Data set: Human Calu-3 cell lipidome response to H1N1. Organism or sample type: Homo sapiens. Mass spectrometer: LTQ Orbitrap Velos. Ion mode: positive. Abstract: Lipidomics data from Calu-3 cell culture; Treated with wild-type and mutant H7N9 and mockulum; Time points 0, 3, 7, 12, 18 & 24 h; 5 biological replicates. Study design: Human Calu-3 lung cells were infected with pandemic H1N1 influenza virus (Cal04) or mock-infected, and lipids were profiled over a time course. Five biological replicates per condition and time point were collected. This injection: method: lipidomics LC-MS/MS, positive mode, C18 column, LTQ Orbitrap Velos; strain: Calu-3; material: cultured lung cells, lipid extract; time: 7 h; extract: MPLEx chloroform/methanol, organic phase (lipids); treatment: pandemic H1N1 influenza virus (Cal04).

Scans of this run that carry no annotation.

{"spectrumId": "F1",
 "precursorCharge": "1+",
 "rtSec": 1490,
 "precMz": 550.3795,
 "peak_list": [[104.106,54],[184.071,100],[258.106,3],[367.316,2],[532.368,10],[550.379,19]]}

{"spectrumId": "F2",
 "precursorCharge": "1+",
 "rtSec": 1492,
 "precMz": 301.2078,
 "peak_list": [[109.112,21],[135.106,8],[152.036,17],[153.140,14],[173.196,39],[191.210,16],[199.194,12],[213.176,6],[213.996,20],[219.267,6],[223.199,10],[240.262,48],[241.113,66],[245.128,5],[255.187,43],[257.961,24],[259.242,44],[265.180,16],[266.240,23],[283.178,100],[284.221,34]]}

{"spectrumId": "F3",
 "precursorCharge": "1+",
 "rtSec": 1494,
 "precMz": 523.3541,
 "peak_list": [[184.154,9],[211.145,9],[267.105,6],[385.354,4],[463.241,100],[464.341,15],[465.340,5],[480.276,5],[481.334,4],[487.478,4],[505.332,84],[506.168,10],[512.004,3]]}

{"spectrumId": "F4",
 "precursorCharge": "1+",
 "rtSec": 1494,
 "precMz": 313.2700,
 "peak_list": [[91.053,1],[95.084,10],[97.100,4],[103.074,2],[105.032,1],[109.100,8],[111.043,1],[111.115,1],[117.089,1],[123.115,4],[125.131,1],[129.053,1],[137.131,2],[151.146,1],[156.978,1],[158.993,1],[165.161,1],[170.993,1],[173.008,2],[174.987,1],[183.100,1],[185.009,1],[189.003,1],[199.022,1],[221.224,1],[239.234,4],[257.244,12],[313.270,100]]}

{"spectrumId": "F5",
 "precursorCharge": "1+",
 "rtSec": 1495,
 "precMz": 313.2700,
 "peak_list": [[95.053,22],[97.113,5],[109.058,19],[111.098,8],[123.059,17],[125.026,7],[137.119,7],[149.006,5],[151.099,10],[165.205,8],[183.059,15],[185.091,5],[201.035,9],[205.030,14],[209.011,6],[221.224,12],[239.157,69],[242.951,6],[253.236,9],[255.166,5],[257.211,100],[263.233,6],[267.280,7],[271.132,9],[281.167,28],[283.141,8],[295.244,47],[296.326,8]]}

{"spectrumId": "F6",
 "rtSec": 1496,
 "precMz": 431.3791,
 "peak_list": [[208.960,10],[210.882,5],[318.946,41],[320.887,100],[321.965,3],[343.125,3],[371.271,4],[372.992,3],[375.178,2],[401.253,3],[413.246,11]]}

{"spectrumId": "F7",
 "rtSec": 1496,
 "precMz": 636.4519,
 "peak_list": [[183.983,100],[580.296,12],[581.264,26],[618.486,4],[619.348,3]]}

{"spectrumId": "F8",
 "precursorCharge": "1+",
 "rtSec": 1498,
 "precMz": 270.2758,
 "peak_list": [[116.137,2],[123.026,6],[154.084,7],[157.100,2],[158.143,14],[168.156,3],[172.084,14],[177.201,3],[182.225,4],[196.225,3],[210.109,18],[212.143,11],[214.019,3],[216.181,4],[225.167,9],[228.131,18],[234.201,5],[235.246,4],[238.233,21],[241.166,8],[242.178,5],[251.268,3],[252.137,100],[253.251,56],[261.240,5]]}

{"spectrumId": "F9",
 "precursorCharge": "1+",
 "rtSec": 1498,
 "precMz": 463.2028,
 "peak_list": [[207.972,4],[208.981,4],[222.973,4],[223.975,23],[224.976,100],[235.202,3],[459.171,7],[460.186,4],[461.187,22],[463.203,47]]}

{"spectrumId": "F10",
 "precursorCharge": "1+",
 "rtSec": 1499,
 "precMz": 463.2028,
 "peak_list": [[147.046,4],[184.996,6],[235.237,6],[237.169,4],[305.084,4],[343.255,6],[347.328,5],[351.269,7],[375.108,7],[387.382,10],[402.349,5],[403.366,13],[407.195,14],[419.284,4],[421.168,5],[427.427,14],[433.109,5],[441.750,4],[443.189,20],[444.386,22],[445.405,43],[446.239,19],[446.970,10],[454.544,14],[458.377,6],[459.236,20],[460.348,28],[461.215,100]]}

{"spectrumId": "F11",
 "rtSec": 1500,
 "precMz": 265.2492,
 "peak_list": [[93.069,1],[95.084,5],[97.064,1],[97.100,6],[107.084,1],[109.100,4],[111.079,2],[111.115,3],[121.100,3],[123.115,3],[125.095,1],[125.131,1],[127.110,1],[135.115,4],[137.131,2],[139.110,1],[149.130,3],[151.146,2],[153.125,1],[155.141,1],[163.146,2],[165.161,1],[177.161,2],[191.177,1],[222.973,12],[223.975,8],[247.239,15],[265.249,100]]}

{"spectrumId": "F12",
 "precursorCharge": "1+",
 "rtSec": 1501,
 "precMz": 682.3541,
 "peak_list": [[141.978,2],[146.979,3],[184.070,44],[210.148,2],[219.172,6],[230.755,3],[238.178,4],[279.789,2],[329.742,2],[337.020,8],[341.309,2],[351.149,3],[393.081,17],[469.106,5],[499.369,3],[525.172,47],[581.235,100],[594.269,3],[604.327,4],[637.294,13],[682.353,4]]}

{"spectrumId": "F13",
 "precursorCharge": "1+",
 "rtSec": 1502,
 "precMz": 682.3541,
 "peak_list": [[184.231,4],[245.175,4],[301.299,3],[311.349,3],[318.684,3],[426.288,3],[482.347,2],[492.710,2],[497.430,3],[541.436,3],[542.398,4],[581.302,2],[596.447,3],[597.398,2],[606.434,2],[614.922,2],[619.298,3],[621.152,2],[623.568,11],[624.352,6],[627.421,6],[632.782,3],[637.411,100],[650.398,21],[663.517,4],[664.629,12],[665.456,10],[673.591,5]]}

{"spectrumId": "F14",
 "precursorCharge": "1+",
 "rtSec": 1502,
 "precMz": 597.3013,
 "peak_list": [[101.072,5],[102.069,5],[145.038,5],[184.070,11],[203.785,6],[206.243,5],[219.171,45],[224.285,5],[270.775,6],[301.206,7],[311.291,12],[331.127,7],[355.068,6],[359.254,12],[428.297,5],[455.129,100],[546.864,6]]}

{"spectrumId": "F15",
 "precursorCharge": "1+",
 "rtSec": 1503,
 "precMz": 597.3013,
 "peak_list": [[212.143,18],[219.072,17],[265.099,9],[309.299,14],[311.357,21],[323.908,16],[339.373,12],[387.126,11],[423.270,11],[439.304,9],[450.411,9],[455.203,100],[497.316,15],[513.551,13],[515.088,13],[523.259,10],[536.419,17],[537.299,17],[538.304,21],[539.180,10],[547.382,9],[551.435,10],[578.707,37],[579.558,74],[580.449,10],[587.787,12],[588.437,19],[591.139,13]]}

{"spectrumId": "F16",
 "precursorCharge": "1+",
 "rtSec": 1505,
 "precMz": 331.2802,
 "peak_list": [[95.084,15],[98.983,100],[108.043,43],[109.100,12],[128.834,10],[133.099,13],[133.854,9],[176.985,12],[177.160,12],[178.048,10],[203.104,31],[225.989,9],[231.208,18],[245.120,10],[267.215,10],[271.241,16],[313.325,80]]}

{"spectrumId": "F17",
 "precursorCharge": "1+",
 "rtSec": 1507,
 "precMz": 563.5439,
 "peak_list": [[97.100,17],[99.072,15],[100.111,36],[106.931,14],[111.116,17],[157.106,24],[171.795,17],[184.071,41],[269.044,34],[269.749,14],[275.113,20],[301.208,23],[377.026,17],[449.190,15],[464.179,15],[507.139,100],[508.146,35],[547.360,64]]}

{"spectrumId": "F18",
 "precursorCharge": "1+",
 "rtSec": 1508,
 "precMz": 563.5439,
 "peak_list": [[247.248,3],[265.230,4],[282.229,100],[306.963,4],[412.428,2],[433.345,3],[461.287,3],[476.249,3],[487.373,3],[503.225,8],[504.509,3],[505.486,10],[507.203,4],[508.237,3],[545.354,17],[546.375,11],[547.445,7],[555.020,7]]}

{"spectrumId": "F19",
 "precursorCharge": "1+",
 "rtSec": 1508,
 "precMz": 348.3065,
 "peak_list": [[91.053,7],[97.100,8],[105.068,14],[109.074,8],[113.058,8],[121.099,9],[133.099,8],[136.060,100],[162.135,7],[215.029,14],[233.038,19],[259.019,12],[261.034,19],[305.023,20],[330.272,10]]}

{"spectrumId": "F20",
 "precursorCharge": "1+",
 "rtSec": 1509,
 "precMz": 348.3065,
 "peak_list": [[89.029,7],[133.073,5],[134.086,5],[136.068,9],[151.075,68],[152.149,41],[167.121,7],[193.163,6],[195.049,9],[217.164,7],[230.113,8],[231.270,5],[235.202,11],[250.307,12],[272.276,13],[274.157,7],[284.230,5],[288.324,20],[289.141,14],[292.026,7],[304.198,8],[305.144,7],[312.185,5],[313.170,17],[318.101,5],[320.158,5],[331.333,100],[333.381,5]]}

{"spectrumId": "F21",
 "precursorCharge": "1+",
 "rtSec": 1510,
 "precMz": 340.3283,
 "peak_list": [[93.069,14],[95.084,39],[97.100,17],[102.053,54],[105.032,10],[107.084,16],[109.100,25],[111.116,10],[112.038,29],[114.054,17],[121.100,35],[123.115,25],[126.053,18],[135.115,24],[149.130,11],[247.239,14],[264.265,100],[265.248,22],[273.316,10],[296.291,13],[298.227,21],[316.236,29],[316.853,22],[317.225,10],[322.295,13],[324.185,14],[324.981,66],[336.253,10]]}

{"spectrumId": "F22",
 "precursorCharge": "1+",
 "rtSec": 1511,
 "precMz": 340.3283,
 "peak_list": [[87.939,6],[102.098,5],[125.052,5],[135.021,6],[143.175,5],[148.820,12],[154.097,5],[169.990,6],[181.993,9],[194.157,12],[199.031,5],[200.154,6],[219.165,5],[230.031,6],[247.253,27],[264.245,25],[265.195,53],[266.254,15],[280.248,40],[282.293,5],[283.060,9],[295.177,9],[297.092,6],[305.167,5],[308.262,14],[322.289,100],[323.262,30],[326.980,9]]}

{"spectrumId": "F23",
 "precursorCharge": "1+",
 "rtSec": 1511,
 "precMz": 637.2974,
 "peak_list": [[100.111,11],[184.071,26],[185.074,5],[337.019,5],[338.023,3],[393.081,10],[394.084,9],[470.113,3],[525.172,10],[526.176,34],[581.234,14],[582.238,100]]}

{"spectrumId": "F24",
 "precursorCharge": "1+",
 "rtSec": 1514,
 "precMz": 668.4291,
 "peak_list": [[311.278,2],[332.160,3],[336.242,3],[354.126,3],[390.255,3],[412.188,6],[441.478,6],[494.108,2],[522.501,3],[525.617,3],[527.631,4],[539.167,4],[566.553,2],[570.470,3],[586.372,2],[597.470,3],[607.193,6],[608.239,6],[610.426,10],[612.635,5],[613.292,100],[623.714,2],[625.525,3],[632.869,2],[637.237,4],[639.054,3],[650.298,16],[651.301,18]]}

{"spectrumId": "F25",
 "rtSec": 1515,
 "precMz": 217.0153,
 "peak_list": [[98.974,1],[101.058,1],[111.043,4],[114.090,4],[115.049,1],[120.980,1],[129.067,1],[133.973,1],[138.991,3],[147.115,1],[155.068,16],[157.095,3],[158.010,1],[158.945,1],[158.994,1],[161.093,1],[161.130,1],[173.078,9],[174.969,1],[175.147,1],[175.983,2],[177.006,10],[187.001,3],[189.125,1],[199.096,1],[199.146,1],[217.015,100]]}

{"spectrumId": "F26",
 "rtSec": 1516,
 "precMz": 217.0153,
 "peak_list": [[114.082,3],[123.104,3],[143.120,3],[155.114,25],[157.128,100],[161.028,4],[172.152,5],[173.050,30],[175.026,7],[175.979,29],[199.146,51],[200.065,7]]}

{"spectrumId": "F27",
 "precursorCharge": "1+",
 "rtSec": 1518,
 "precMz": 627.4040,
 "peak_list": [[219.193,26],[220.788,8],[295.051,18],[297.300,7],[341.272,100],[343.662,8],[349.187,12],[371.340,28],[399.287,7],[429.123,11],[483.351,8],[503.543,14],[512.095,10],[522.377,13],[537.775,13],[539.285,9],[540.690,16],[542.388,10],[543.324,9],[551.318,10],[553.519,19],[565.372,13],[567.378,14],[585.173,10],[591.380,11],[595.525,10],[609.473,33],[610.387,13]]}

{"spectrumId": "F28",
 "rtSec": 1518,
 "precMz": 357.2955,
 "peak_list": [[95.084,5],[109.100,5],[115.038,9],[121.100,5],[123.114,2],[135.115,4],[149.130,3],[163.147,2],[203.063,2],[227.922,6],[247.239,12],[265.249,12],[267.964,35],[268.992,9],[285.006,7],[286.006,6],[287.003,38],[296.291,9],[298.842,4],[316.854,100],[317.855,4],[326.849,24],[339.283,7],[341.029,2]]}

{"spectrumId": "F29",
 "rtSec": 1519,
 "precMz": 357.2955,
 "peak_list": [[113.149,6],[115.096,9],[133.057,9],[135.085,3],[227.212,10],[245.174,36],[247.280,9],[257.108,3],[265.241,33],[267.139,2],[268.142,8],[269.040,15],[281.086,2],[283.129,42],[284.214,2],[297.214,5],[299.290,5],[300.262,3],[313.275,3],[315.195,4],[316.194,5],[325.185,4],[329.317,2],[339.238,100],[340.170,8],[341.119,6],[348.862,3]]}

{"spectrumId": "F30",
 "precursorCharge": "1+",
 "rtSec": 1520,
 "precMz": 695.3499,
 "peak_list": [[130.855,9],[184.070,100],[185.073,10],[211.091,28],[227.123,12],[230.750,8],[279.181,9],[295.322,9],[373.894,8],[400.068,9],[437.205,22],[438.211,42],[450.209,9],[457.794,8],[479.525,10],[487.058,7],[505.344,29],[506.345,99],[507.348,18],[533.208,8],[557.432,19],[588.070,9],[642.281,9]]}
